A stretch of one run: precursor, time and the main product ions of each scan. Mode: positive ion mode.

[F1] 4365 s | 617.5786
135.0890 (13)
149.1153 (9)
151.1030 (16)
165.1886 (11)
177.2152 (8)
191.1428 (13)
219.2379 (8)
223.1872 (11)
289.2800 (48)
307.2815 (87)
335.3234 (100)
351.4151 (13)
363.3243 (10)
599.6741 (20)

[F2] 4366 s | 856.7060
184.0597 (100)
271.2688 (11)
335.2784 (12)
343.2427 (16)
442.3654 (10)
549.7217 (9)
572.0869 (19)
574.7352 (18)
581.5308 (14)
601.4971 (12)
669.4794 (22)
773.4763 (16)
840.0442 (21)
848.0542 (17)

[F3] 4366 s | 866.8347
307.2442 (21)
563.5032 (33)
565.6423 (37)
566.5984 (21)
567.7209 (31)
579.6572 (27)
581.5657 (19)
585.5940 (46)
593.7404 (48)
611.6676 (77)
806.7584 (21)
807.6764 (21)
848.7061 (71)
849.7783 (100)

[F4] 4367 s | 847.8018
95.0847 (13)
97.1001 (44)
109.1000 (11)
111.1157 (24)
123.1156 (7)
125.1312 (9)
184.0708 (100)
185.0751 (13)
229.2136 (8)
257.2443 (46)
285.2760 (47)
577.5192 (6)
579.5418 (5)
591.5674 (10)

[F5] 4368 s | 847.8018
537.5957 (13)
563.5552 (39)
565.5872 (15)
579.5270 (12)
591.5750 (100)
605.6925 (6)
619.7034 (6)

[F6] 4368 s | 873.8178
95.0845 (15)
97.1001 (28)
109.0999 (12)
111.1155 (21)
121.0998 (7)
123.1154 (6)
125.1308 (5)
135.1151 (7)
149.1308 (6)
184.0708 (100)
185.0746 (10)
257.2441 (18)
265.2489 (4)

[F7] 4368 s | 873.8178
563.5628 (52)
577.5974 (8)
589.6556 (12)
591.6093 (55)
603.5915 (5)
605.5888 (13)
617.6301 (100)
619.7231 (5)
631.6191 (12)
645.7003 (7)

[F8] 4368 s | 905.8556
95.0847 (6)
109.0998 (6)
184.0710 (100)
577.5109 (7)
578.5105 (4)
579.5267 (6)
605.5413 (16)
606.5467 (8)
607.5541 (19)
633.5737 (16)

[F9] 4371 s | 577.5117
93.0688 (13)
95.0845 (100)
97.1001 (41)
109.0999 (63)
111.1155 (18)
121.0997 (32)
123.1154 (31)
135.1151 (35)
137.1306 (11)
149.1306 (15)
239.2339 (12)
247.2389 (12)
265.2492 (19)
577.5110 (62)

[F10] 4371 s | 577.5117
135.0805 (5)
221.2221 (5)
239.2632 (36)
247.2752 (23)
265.2510 (100)
297.3051 (5)
313.2887 (8)
321.3467 (29)
503.7421 (7)

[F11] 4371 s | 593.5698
95.0845 (46)
96.0880 (13)
97.1000 (100)
98.1034 (28)
99.1158 (11)
109.0999 (38)
110.1024 (9)
111.1155 (49)
112.1192 (17)
121.1000 (13)
123.1153 (20)
135.1149 (15)
136.1172 (9)
593.5717 (55)

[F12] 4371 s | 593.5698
183.1674 (43)
197.2044 (40)
253.2638 (47)
254.2822 (41)
281.2830 (100)
282.3039 (39)
291.3289 (59)
308.2921 (49)
309.3374 (64)
310.2739 (75)
318.3235 (59)
324.2195 (75)
335.3271 (53)
336.3538 (67)

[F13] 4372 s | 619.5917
95.0845 (39)
97.1001 (100)
98.1034 (13)
107.0841 (5)
109.0999 (24)
111.1155 (45)
112.1188 (9)
121.0997 (12)
123.1151 (11)
125.1309 (8)
135.1152 (9)
137.1302 (5)
149.1309 (6)
619.5942 (8)

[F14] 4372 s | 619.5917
135.1105 (22)
165.1774 (22)
191.2263 (23)
219.2267 (21)
225.2055 (18)
290.2796 (33)
307.3684 (81)
308.3405 (56)
309.2879 (35)
337.3953 (27)
345.4206 (49)
351.3721 (20)
363.4077 (100)
391.4806 (80)

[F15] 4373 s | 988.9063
95.0845 (29)
109.0999 (25)
121.0998 (14)
123.1156 (14)
135.1152 (14)
265.2495 (19)
266.2530 (15)
578.5153 (16)
603.5284 (15)
604.5306 (39)
605.5339 (35)
687.6167 (20)
688.6231 (73)
689.6267 (100)

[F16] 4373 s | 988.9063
578.6034 (15)
603.5812 (27)
604.5730 (53)
605.5665 (34)
632.6647 (11)
660.6693 (15)
661.7549 (12)
687.6962 (33)
688.7073 (97)
689.7007 (100)
714.7042 (10)
715.6858 (14)
970.9685 (29)
972.0276 (61)

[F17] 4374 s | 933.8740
228.7771 (25)
362.1021 (31)
509.5199 (74)
565.9412 (47)
575.2766 (25)
632.7050 (100)
633.7575 (58)
650.6074 (42)
659.4204 (29)
662.4091 (66)
694.7109 (28)
751.6245 (24)
849.6667 (54)
922.2744 (31)

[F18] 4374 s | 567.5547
170.2222 (28)
184.2002 (45)
194.1985 (27)
195.1166 (14)
198.1125 (35)
212.2532 (23)
240.2116 (20)
255.1759 (39)
291.2467 (37)
292.0738 (45)
297.3136 (28)
310.3168 (100)
311.3331 (68)
327.3952 (23)

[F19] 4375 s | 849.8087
525.6040 (9)
538.6281 (13)
539.4910 (9)
564.1088 (26)
564.8314 (31)
565.5979 (64)
566.6632 (33)
567.6472 (47)
580.5823 (20)
591.6555 (19)
592.6985 (95)
593.6555 (100)
594.6663 (9)
621.7170 (17)

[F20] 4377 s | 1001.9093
492.1113 (88)
637.7449 (52)
650.7778 (53)
665.6244 (55)
702.8733 (93)
809.7107 (66)
833.9312 (72)
839.8032 (52)
845.8480 (95)
865.9838 (64)
967.0389 (62)
983.0529 (77)
983.8264 (100)
986.0446 (56)

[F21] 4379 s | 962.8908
95.0845 (45)
97.1001 (30)
109.0999 (36)
121.0998 (19)
123.1154 (23)
265.2495 (18)
577.5099 (32)
578.5154 (89)
579.5179 (65)
661.6002 (29)
662.6079 (82)
663.6111 (100)
688.6228 (60)
689.6266 (85)

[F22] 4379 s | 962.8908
577.5704 (31)
578.5466 (78)
579.5746 (60)
606.6385 (14)
607.6187 (13)
634.6036 (15)
635.6735 (14)
660.6632 (14)
661.6234 (34)
662.6649 (89)
663.6450 (100)
688.6512 (51)
689.6769 (73)
945.9028 (66)

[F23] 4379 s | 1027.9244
549.3873 (20)
647.5994 (28)
659.3497 (48)
727.8085 (33)
967.6771 (45)
969.1139 (35)
972.7863 (20)
983.6501 (21)
992.2832 (31)
997.8485 (76)
1008.4404 (76)
1009.2832 (95)
1010.1045 (100)
1011.0369 (41)

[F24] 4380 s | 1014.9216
95.0845 (53)
109.1000 (35)
121.0996 (23)
135.1151 (22)
265.2492 (18)
603.5215 (28)
604.5294 (36)
605.5300 (30)
687.6119 (24)
713.6326 (22)
714.6382 (77)
715.6414 (100)
716.6552 (18)
717.6562 (23)

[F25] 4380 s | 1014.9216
602.5905 (17)
603.6104 (26)
604.5994 (33)
605.6011 (26)
631.6080 (18)
686.7084 (16)
687.6759 (17)
713.7147 (27)
714.7123 (65)
715.6884 (86)
716.7729 (16)
717.7363 (18)
996.9791 (16)
997.9449 (100)

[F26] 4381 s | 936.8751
95.0844 (46)
109.0998 (31)
184.0709 (36)
550.4871 (25)
551.4875 (21)
578.5157 (40)
579.5179 (46)
607.5502 (23)
634.5746 (27)
635.5820 (43)
636.5938 (57)
637.5963 (68)
662.6072 (65)
663.6104 (100)

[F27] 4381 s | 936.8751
550.5354 (22)
551.5731 (26)
578.6192 (38)
579.5739 (48)
606.6939 (23)
607.6382 (32)
634.6718 (34)
635.6401 (53)
636.6580 (66)
637.6754 (80)
662.7094 (66)
663.6663 (100)
691.6628 (23)
920.0292 (30)

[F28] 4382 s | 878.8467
95.0845 (19)
97.1000 (9)
109.0999 (12)
123.1153 (6)
135.1148 (6)
184.0707 (100)
239.2344 (6)
265.2487 (10)
551.4958 (11)
577.5104 (58)
578.5146 (19)
579.5242 (60)
604.5339 (6)
605.5414 (64)

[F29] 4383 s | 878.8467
520.5300 (34)
577.5858 (94)
591.7866 (48)
601.5522 (37)
605.5266 (100)
612.3031 (31)
680.8317 (48)
779.5134 (30)
784.5125 (45)
820.4740 (50)
844.3722 (56)
852.0577 (31)
852.9807 (62)
860.7312 (35)

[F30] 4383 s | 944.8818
577.5610 (12)
578.6216 (28)
603.5044 (8)
604.5861 (13)
632.6063 (13)
660.6907 (11)
661.6608 (30)
662.6844 (30)
687.8610 (27)
688.6947 (100)
689.8840 (16)
690.8218 (8)
716.6880 (15)
926.9005 (38)

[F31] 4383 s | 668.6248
122.9153 (47)
177.9416 (48)
236.2735 (49)
270.8087 (50)
275.6941 (49)
283.2614 (77)
311.2906 (100)
352.2437 (46)
387.1351 (48)
408.0975 (42)
488.5926 (53)
512.7019 (47)
656.0952 (48)

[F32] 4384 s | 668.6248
144.9909 (37)
391.4408 (18)
399.4187 (29)
426.4107 (28)
474.4312 (33)
542.6467 (24)
557.6262 (27)
587.6775 (22)
613.7605 (25)
632.4430 (28)
641.8508 (57)
650.6016 (100)

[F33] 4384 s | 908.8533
95.0844 (10)
97.1001 (6)
109.0999 (6)
123.1154 (5)
184.0709 (100)
523.4638 (5)
607.5573 (48)
635.5890 (16)
663.6227 (7)

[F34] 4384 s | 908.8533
369.7260 (26)
523.6177 (33)
563.5399 (37)
577.6688 (51)
607.6916 (48)
621.6477 (39)
627.7218 (69)
636.6880 (37)
653.6948 (100)
692.3834 (29)
783.7262 (38)
838.6770 (36)
876.9084 (37)
901.3226 (35)

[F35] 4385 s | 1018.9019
95.0842 (91)
97.0999 (100)
100.1118 (60)
108.9632 (46)
111.1151 (67)
150.9399 (47)
162.1871 (44)
319.2844 (46)
441.3558 (43)
549.9415 (46)
735.6168 (95)
736.6095 (86)
849.4994 (45)
946.1735 (47)

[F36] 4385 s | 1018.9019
623.5764 (21)
624.6350 (4)
625.6310 (8)
651.5652 (11)
653.5891 (4)
707.7089 (10)
709.5942 (9)
711.9355 (6)
715.7565 (3)
735.6671 (34)
736.6219 (11)
737.6941 (13)
738.6708 (5)
1018.9141 (100)

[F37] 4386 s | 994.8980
625.6426 (6)
626.5793 (7)
627.5757 (5)
645.6356 (10)
647.7892 (9)
648.7341 (30)
649.7360 (29)
695.7001 (7)
709.6396 (5)
710.7123 (10)
711.6375 (13)
712.7542 (7)
976.2711 (6)
977.8888 (100)

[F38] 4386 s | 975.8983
95.0844 (52)
97.1000 (33)
109.0999 (42)
123.1153 (27)
265.2500 (25)
311.2329 (57)
578.5151 (29)
591.5260 (47)
592.5292 (77)
675.6187 (46)
676.6229 (100)
687.6198 (28)
688.6240 (57)
702.6394 (48)

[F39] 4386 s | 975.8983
311.2884 (9)
339.3395 (9)
369.3649 (10)
479.6892 (8)
564.4549 (9)
620.8226 (9)
641.7279 (9)
642.7203 (10)
647.7251 (100)
689.8829 (9)
693.6379 (11)
719.7850 (27)
733.5259 (13)
958.4174 (12)

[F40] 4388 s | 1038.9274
627.6098 (20)
629.6741 (10)
655.5715 (13)
657.6603 (4)
685.6440 (6)
687.7205 (7)
711.6891 (9)
713.7162 (12)
715.6879 (17)
737.7050 (7)
739.7292 (23)
741.8236 (8)
1003.8818 (12)
1021.9548 (100)

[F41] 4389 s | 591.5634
95.0844 (97)
97.1000 (100)
109.1000 (71)
111.1154 (55)
121.0998 (38)
123.1153 (34)
125.1309 (20)
135.1150 (52)
137.1308 (15)
149.1306 (22)
247.2382 (18)
265.2489 (29)
323.2904 (16)
430.9477 (14)

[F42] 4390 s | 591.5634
197.2038 (32)
265.2830 (72)
279.2863 (44)
281.1505 (60)
291.2586 (67)
307.2710 (39)
309.3545 (100)
323.3118 (57)
327.3203 (33)
335.3387 (75)
517.4852 (35)
531.2887 (31)
573.5662 (68)
574.5059 (57)

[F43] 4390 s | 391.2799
167.0985 (17)
177.0673 (14)
195.1605 (21)
263.0464 (10)
265.3340 (25)
289.1976 (8)
329.3730 (36)
331.2480 (13)
333.1310 (20)
344.2449 (19)
347.9891 (22)
349.3062 (12)
373.3580 (100)
380.1080 (9)

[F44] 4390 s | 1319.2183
352.1565 (44)
585.3773 (34)
1019.8756 (42)
1215.0415 (48)
1257.4182 (61)
1259.5469 (71)
1262.2234 (44)
1268.6655 (37)
1276.4298 (30)
1285.7299 (41)
1293.4128 (29)
1294.5267 (39)
1302.1956 (100)
1302.8462 (43)

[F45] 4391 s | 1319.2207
981.0663 (35)
1156.8152 (42)
1201.3962 (38)
1258.5088 (31)
1259.5096 (54)
1270.4149 (31)
1273.3551 (46)
1276.2938 (48)
1282.2880 (54)
1284.6880 (48)
1285.8855 (37)
1301.8768 (100)
1304.2560 (47)
1308.3756 (32)

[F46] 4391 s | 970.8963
95.0845 (97)
97.0999 (44)
109.1001 (77)
121.1004 (32)
123.1155 (33)
137.1302 (34)
184.0705 (100)
279.7425 (22)
430.9496 (22)
503.7467 (21)
528.4780 (27)
545.4871 (36)
640.5876 (25)
658.6145 (26)

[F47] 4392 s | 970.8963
601.5800 (59)
602.5237 (69)
619.5178 (21)
620.6419 (34)
621.6317 (20)
658.6370 (16)
688.7649 (23)
713.6812 (33)
714.7217 (61)
715.7181 (26)
716.7313 (16)
951.9302 (25)
952.9404 (72)
953.9138 (100)

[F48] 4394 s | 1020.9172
573.4972 (25)
625.6215 (62)
627.6381 (27)
635.8357 (27)
651.7780 (26)
652.6075 (27)
653.5651 (46)
689.8132 (26)
711.8024 (25)
737.7593 (100)
738.7426 (35)
1002.2394 (31)
1003.0283 (41)
1004.0999 (86)

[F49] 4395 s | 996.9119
599.5602 (9)
600.6349 (9)
601.5953 (9)
627.6470 (13)
647.7506 (8)
648.7303 (23)
664.7104 (6)
669.7031 (7)
712.7067 (9)
714.8175 (10)
742.3739 (8)
978.0580 (29)
979.0244 (53)
979.9879 (100)

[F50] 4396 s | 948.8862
95.0845 (100)
97.1001 (42)
109.0999 (63)
111.1156 (20)
121.0998 (26)
123.1154 (31)
135.1153 (22)
137.1307 (15)
149.1306 (13)
265.2487 (10)
563.4954 (13)
577.5106 (13)
649.6034 (21)
675.6204 (20)

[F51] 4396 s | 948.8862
549.6199 (21)
563.5541 (60)
565.6001 (17)
577.5607 (52)
591.5758 (26)
647.7048 (21)
649.6247 (90)
661.7350 (24)
663.6423 (30)
675.6732 (100)
677.6998 (32)
689.7396 (26)
931.8987 (22)
948.8905 (80)

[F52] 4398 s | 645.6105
95.0844 (29)
97.1000 (100)
109.0999 (23)
111.1155 (53)
121.0996 (11)
123.1153 (12)
125.1308 (13)
135.1152 (10)
137.1307 (5)
149.1306 (4)
265.2490 (6)
645.6107 (16)

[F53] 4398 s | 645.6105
149.1275 (8)
177.1007 (7)
191.1214 (9)
205.1987 (9)
219.2277 (11)
233.2165 (7)
247.1994 (9)
289.3548 (8)
323.3863 (9)
335.4008 (14)
345.3921 (38)
363.3657 (100)
391.3631 (20)
627.7834 (15)

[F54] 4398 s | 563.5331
95.0844 (41)
97.1001 (100)
109.0999 (32)
111.1156 (50)
121.0996 (13)
123.1152 (13)
125.1309 (10)
135.1152 (15)
137.1306 (8)
149.1308 (7)
239.2328 (6)
265.2495 (15)
323.2900 (8)
563.5387 (33)

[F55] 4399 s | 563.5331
134.9764 (16)
151.0654 (13)
155.1568 (18)
225.1674 (24)
247.2815 (24)
265.2513 (15)
281.2332 (50)
289.2305 (55)
297.3488 (15)
307.3347 (100)
321.2295 (11)
323.2495 (36)
489.5243 (14)
545.6107 (14)

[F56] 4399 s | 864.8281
500.6794 (26)
524.5692 (22)
538.6821 (37)
578.6095 (18)
608.6265 (28)
670.7841 (57)
724.5725 (30)
771.0225 (19)
805.3906 (36)
806.4148 (21)
833.1233 (53)
846.9546 (100)
847.8478 (75)
855.5396 (25)

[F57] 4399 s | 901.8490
95.0844 (45)
97.1001 (100)
109.0999 (35)
111.1156 (56)
121.0996 (17)
123.1154 (25)
125.1311 (19)
135.1151 (23)
137.1309 (14)
149.1305 (18)
184.0708 (37)
247.2386 (14)
257.2440 (64)
265.2495 (15)

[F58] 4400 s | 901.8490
321.3289 (4)
549.5441 (4)
563.6046 (31)
577.5900 (11)
591.6129 (16)
619.6753 (72)
633.7322 (6)
645.6757 (100)
647.6749 (9)
659.6326 (12)
673.6938 (13)

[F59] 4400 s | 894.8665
95.0841 (7)
124.9985 (7)
184.0708 (100)

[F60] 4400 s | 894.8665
538.7679 (16)
611.6116 (18)
612.7703 (27)
617.4961 (16)
641.6346 (16)
749.5316 (16)
835.7943 (51)
852.7445 (19)
853.6257 (18)
858.7858 (32)
874.7147 (19)
876.9825 (81)
877.9412 (100)
886.2040 (18)

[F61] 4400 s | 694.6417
95.8587 (15)
179.9111 (18)
184.0708 (100)
185.0756 (27)
230.1958 (14)
254.1085 (17)
340.0081 (15)
375.3529 (18)
392.8990 (15)
591.5731 (16)
608.5571 (15)

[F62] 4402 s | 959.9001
509.3570 (23)
574.5245 (23)
603.8367 (61)
604.6725 (65)
631.5428 (31)
632.6761 (42)
657.5909 (19)
659.7627 (50)
660.6981 (100)
685.6673 (37)
686.7466 (18)
688.7491 (28)
941.7799 (29)
942.8895 (84)

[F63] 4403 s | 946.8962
563.6119 (11)
564.6283 (6)
591.6843 (9)
619.7314 (7)
645.7192 (6)
646.6766 (27)
647.6880 (40)
649.9313 (5)
672.7646 (9)
673.7166 (26)
674.6630 (5)
675.7654 (12)
687.6483 (5)
929.8831 (100)

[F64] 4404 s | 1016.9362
95.0845 (35)
97.1001 (23)
109.0999 (22)
265.2492 (26)
266.2529 (19)
604.5305 (47)
605.5338 (41)
632.5612 (24)
633.5658 (22)
688.6210 (20)
689.6259 (24)
715.6490 (21)
716.6537 (86)
717.6575 (100)

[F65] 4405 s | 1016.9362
603.5914 (26)
604.5674 (52)
605.5988 (31)
631.6338 (11)
632.6440 (23)
633.6257 (14)
687.6512 (13)
688.7145 (31)
689.6868 (21)
715.7617 (32)
716.7378 (100)
717.7224 (75)
998.9243 (40)
999.9604 (48)

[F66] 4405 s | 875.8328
537.6129 (16)
563.6912 (25)
565.5710 (15)
576.6552 (9)
577.6908 (5)
591.5616 (19)
593.7173 (17)
602.6729 (6)
619.6526 (100)
647.7546 (11)

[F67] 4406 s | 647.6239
95.0844 (32)
97.1000 (100)
98.1033 (9)
109.0999 (23)
111.1155 (48)
112.1191 (5)
121.0996 (8)
123.1153 (12)
125.1309 (10)
135.1151 (5)
137.1306 (6)
647.6274 (8)

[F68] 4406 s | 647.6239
179.1215 (6)
225.2424 (6)
247.2422 (10)
261.2917 (6)
275.2916 (6)
307.3582 (8)
363.2886 (9)
364.3824 (15)
365.4328 (6)
373.3307 (61)
374.2453 (7)
391.4008 (100)
392.4490 (11)
393.4505 (7)

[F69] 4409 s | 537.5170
99.0703 (29)
127.0963 (31)
155.1519 (43)
225.2871 (84)
239.2704 (19)
263.2581 (69)
297.2950 (100)
298.2823 (14)
327.7770 (22)
422.0757 (16)
449.5194 (20)
470.0019 (26)
481.3629 (44)
519.8461 (52)

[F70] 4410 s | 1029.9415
630.6263 (41)
661.7107 (45)
686.7664 (56)
701.6636 (96)
706.0365 (55)
848.1046 (43)
971.1676 (94)
979.3878 (55)
998.5331 (44)
1000.1185 (61)
1001.0513 (76)
1011.1987 (100)
1012.0806 (75)
1019.9570 (47)

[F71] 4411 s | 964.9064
95.0844 (50)
97.0999 (26)
109.0999 (31)
123.1152 (17)
265.2496 (18)
577.5105 (34)
578.5148 (90)
579.5169 (77)
663.6124 (27)
664.6232 (78)
665.6259 (100)
689.6333 (19)
690.6387 (69)
691.6417 (97)

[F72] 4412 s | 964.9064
550.5664 (13)
551.6067 (9)
577.6219 (43)
578.5629 (100)
579.5718 (77)
606.7010 (8)
663.6451 (41)
664.7550 (78)
665.6858 (97)
689.7950 (15)
690.7267 (57)
691.6990 (83)
719.8633 (9)
947.9985 (21)

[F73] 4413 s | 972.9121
577.6653 (12)
578.6710 (9)
603.6727 (42)
604.5863 (50)
641.6798 (9)
642.8376 (14)
687.9397 (13)
688.7773 (15)
689.8234 (26)
690.7537 (51)
715.7428 (37)
716.7583 (100)
954.0911 (12)
954.8904 (15)

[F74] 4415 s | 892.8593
343.3475 (22)
385.3451 (24)
486.5034 (17)
535.6483 (44)
585.2625 (19)
637.6160 (25)
659.0917 (21)
721.4119 (13)
782.6995 (51)
789.7399 (23)
833.8940 (22)
834.9895 (13)
874.6179 (100)
875.8711 (22)

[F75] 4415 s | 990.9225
95.0845 (31)
97.1001 (19)
109.0999 (24)
265.2493 (19)
577.5071 (16)
578.5143 (27)
579.5170 (21)
604.5292 (32)
605.5328 (34)
689.6321 (24)
690.6385 (76)
691.6415 (100)
716.6516 (20)
717.6576 (28)

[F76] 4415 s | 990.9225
577.5399 (16)
578.5803 (31)
579.6116 (18)
603.5837 (17)
604.5875 (40)
605.5588 (38)
606.5933 (13)
689.7524 (38)
690.7498 (100)
691.6956 (98)
716.7559 (22)
717.6892 (29)
972.9587 (12)
973.9695 (37)

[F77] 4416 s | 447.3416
141.1281 (92)
148.9277 (6)
259.9045 (6)
289.1738 (100)
307.2127 (28)
317.1730 (6)
387.2944 (6)
388.3057 (6)
389.2342 (9)
403.3829 (9)
411.3921 (9)
428.6691 (12)
429.3943 (23)
430.3268 (9)

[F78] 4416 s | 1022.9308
655.6340 (8)
673.7037 (32)
676.7997 (10)
677.8386 (16)
723.6892 (14)
736.7853 (10)
737.8119 (8)
738.9033 (7)
739.8381 (28)
740.7692 (9)
741.7574 (6)
765.9110 (7)
1004.1749 (14)
1005.9093 (100)

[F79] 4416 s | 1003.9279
95.0844 (100)
97.1000 (54)
109.0998 (67)
111.1155 (29)
121.0997 (28)
123.1154 (37)
135.1146 (22)
137.1304 (13)
149.1305 (19)
293.2224 (18)
311.2325 (31)
591.5240 (13)
592.5286 (15)
704.6450 (15)

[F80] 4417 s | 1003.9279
311.0973 (18)
577.6639 (22)
591.7062 (20)
592.6292 (28)
620.7189 (23)
637.6477 (35)
650.8185 (16)
675.7561 (100)
688.7714 (21)
701.7598 (19)
704.8339 (17)
716.7917 (37)
985.7838 (75)
986.5542 (26)

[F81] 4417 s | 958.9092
577.7660 (39)
603.6274 (23)
631.7405 (25)
633.7114 (23)
659.6094 (95)
685.6469 (35)
733.7112 (30)
846.9517 (31)
911.1335 (24)
913.9738 (24)
923.9661 (29)
927.3971 (22)
940.8094 (100)
941.8344 (46)

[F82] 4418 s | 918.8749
454.4121 (69)
577.8032 (51)
605.6304 (90)
621.6860 (63)
635.6871 (58)
658.8080 (48)
661.6024 (57)
675.7613 (45)
711.0656 (61)
763.6310 (43)
859.3074 (60)
883.9967 (39)
900.9956 (100)
902.0620 (55)

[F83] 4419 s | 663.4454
551.3608 (16)
607.4177 (100)

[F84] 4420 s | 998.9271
601.6489 (73)
602.6502 (53)
629.6475 (22)
630.6746 (46)
631.5774 (36)
713.7493 (27)
714.8477 (37)
715.7400 (37)
716.7583 (55)
742.6079 (28)
968.1066 (24)
980.0184 (82)
981.0363 (78)
981.9645 (100)

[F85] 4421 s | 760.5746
184.0308 (100)
742.7290 (4)

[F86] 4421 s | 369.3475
95.0844 (19)
109.0999 (23)
123.1154 (13)
135.1151 (29)
147.1150 (40)
149.1305 (15)
161.1305 (36)
175.1458 (18)
189.1613 (12)
215.1765 (15)
243.2074 (13)
259.2388 (14)
327.0738 (14)
369.3470 (100)

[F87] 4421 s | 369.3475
135.0673 (40)
147.0553 (39)
161.0829 (50)
189.1054 (46)
203.2037 (48)
215.1305 (40)
229.2330 (29)
233.1894 (55)
243.1473 (100)
257.2525 (58)
259.2052 (62)
273.2412 (45)
287.2399 (69)
327.0934 (37)

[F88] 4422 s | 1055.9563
643.6545 (24)
644.5634 (14)
645.7986 (15)
672.8632 (15)
673.6027 (12)
687.6720 (10)
727.7389 (13)
755.6587 (14)
756.9333 (42)
758.8239 (21)
996.2249 (20)
1021.0876 (12)
1038.4852 (60)
1039.1050 (100)

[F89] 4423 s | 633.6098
95.0844 (80)
97.1001 (100)
107.0843 (10)
109.0999 (59)
111.1156 (58)
121.0998 (21)
123.1155 (33)
125.1310 (14)
135.1152 (24)
137.1306 (13)
149.1304 (11)
151.1463 (9)
265.2500 (13)
321.3111 (11)

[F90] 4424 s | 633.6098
169.1748 (21)
237.2595 (20)
265.2507 (100)
277.2400 (17)
293.2818 (41)
319.3928 (38)
321.3099 (78)
359.3961 (65)
559.6472 (19)
561.5159 (17)
574.7213 (16)
577.6597 (27)
615.6533 (40)
616.5330 (55)

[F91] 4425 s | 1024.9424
577.5123 (7)
675.7316 (11)
677.8080 (11)
697.7604 (7)
743.7006 (7)
964.8804 (14)
965.9020 (11)
968.9980 (6)
978.8573 (6)
979.7247 (7)
983.1473 (8)
1005.8505 (19)
1007.0112 (54)
1007.9890 (100)

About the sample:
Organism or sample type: Homo sapiens
Acquired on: LTQ Orbitrap Velos
Preparation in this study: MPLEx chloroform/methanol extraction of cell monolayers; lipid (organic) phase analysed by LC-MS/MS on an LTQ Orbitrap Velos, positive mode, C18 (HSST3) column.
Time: 24 h
Material: cultured lung cells, lipid extract
Extract: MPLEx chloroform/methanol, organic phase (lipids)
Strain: Calu-3
Method: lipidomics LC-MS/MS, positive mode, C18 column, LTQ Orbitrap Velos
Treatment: mock infection
Data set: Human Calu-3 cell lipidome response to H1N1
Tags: omics, lipidomics, H7N9
